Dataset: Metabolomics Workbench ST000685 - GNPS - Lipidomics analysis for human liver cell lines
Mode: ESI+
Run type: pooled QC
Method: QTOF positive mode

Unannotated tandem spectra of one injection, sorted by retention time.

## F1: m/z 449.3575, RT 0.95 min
strong (>30%): 337.0230 393.0859 413.3437 431.3511 449.3596
medium (5-30%): 74.0964 163.0149 173.1338 175.1443 221.1546 260.9896 343.2610 367.1455 389.3428 403.3570
weak (<5%): 147.1153 187.0163 253.2178 319.2573 333.2722 393.1070 395.3249

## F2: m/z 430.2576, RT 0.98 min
strong (>30%): 88.1125 430.2606
medium (5-30%): 311.2942
weak (<5%): 275.1747 314.1285 412.3272

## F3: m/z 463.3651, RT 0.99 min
strong (>30%): 463.3636
medium (5-30%): 88.1130
weak (<5%): 59.0633 245.1508 329.2545 349.2316 376.2590 381.1130 403.1391 403.3174 403.3555 427.3134 428.3218 445.3275 446.2184

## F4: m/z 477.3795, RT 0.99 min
strong (>30%): 477.3791
medium (5-30%): 102.1273 336.2653 441.3307 459.3840
weak (<5%): 175.0105 261.1206 261.1639 317.2102 317.2416 417.2930 417.3631 441.3686

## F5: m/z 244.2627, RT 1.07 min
strong (>30%): 244.2630
medium (5-30%): 57.0714 82.9979 143.0531 184.0790 226.1785 227.1996
weak (<5%): 62.0627 71.0855 101.0057 111.0077 119.0208 124.0236 142.9833 161.0665 180.1754 203.0754 203.1056 208.1649 209.1514 227.1230 227.1592

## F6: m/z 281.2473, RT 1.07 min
strong (>30%): 149.0222 150.0259 151.0269
medium (5-30%): 57.0719 121.0273 206.0910 207.0904 281.2496
weak (<5%): 55.0586 81.0703 83.0847 91.0566 109.1043 121.1015 122.0279 123.0321 135.1161 151.1155 161.0957 205.0853 245.2239 263.2403

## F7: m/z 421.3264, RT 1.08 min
strong (>30%): 376.2598
medium (5-30%): 149.0241 256.9588 293.1859 321.1436 338.9658 357.0201 385.3170 403.3180 403.3575 404.0962
weak (<5%): 57.0760 104.9934 176.1040 209.1268 262.9926 263.1952 292.2042 361.2325 403.2838 404.2635

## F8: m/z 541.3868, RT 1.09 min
strong (>30%): 541.3843
medium (5-30%): 482.2341
weak (<5%): 104.1073 105.1110 146.9789 189.1226 219.1734 262.9789 301.1410 318.2137 438.2060 460.3909 481.1851 481.2295 523.3828 524.3745 539.5985

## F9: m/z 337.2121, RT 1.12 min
strong (>30%): 59.0631 216.9463 337.2114
medium (5-30%): 160.9870 302.2159 319.1690 319.2257
weak (<5%): 139.1125 151.0771 277.0880 277.2125 291.2063 319.2640

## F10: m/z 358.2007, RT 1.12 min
strong (>30%): 256.9641 341.0944
medium (5-30%): 98.9749 149.0236 193.1247 239.0694 274.9715 291.2262 313.1439 340.2375 358.2017
weak (<5%): 91.0527 205.0868 215.0234 228.0858 253.1431 281.2452 309.2368 309.2525 317.0596 323.2654 341.2699

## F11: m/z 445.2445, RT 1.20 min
strong (>30%): 445.2452
medium (5-30%): 59.0618 231.0771 287.1396 400.2502 409.2995 427.3211 428.3048
weak (<5%): 87.0427 159.1027 173.1307 175.0132 185.1335 227.1420 237.1817 273.0480 315.2508 329.1148 333.1476 355.1657 385.1840 392.3285

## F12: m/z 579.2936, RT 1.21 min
strong (>30%): 301.1394
medium (5-30%): 184.0733 521.3406 549.2888 579.2963
weak (<5%): 421.2280 449.2695 519.3369 520.2538 520.3344
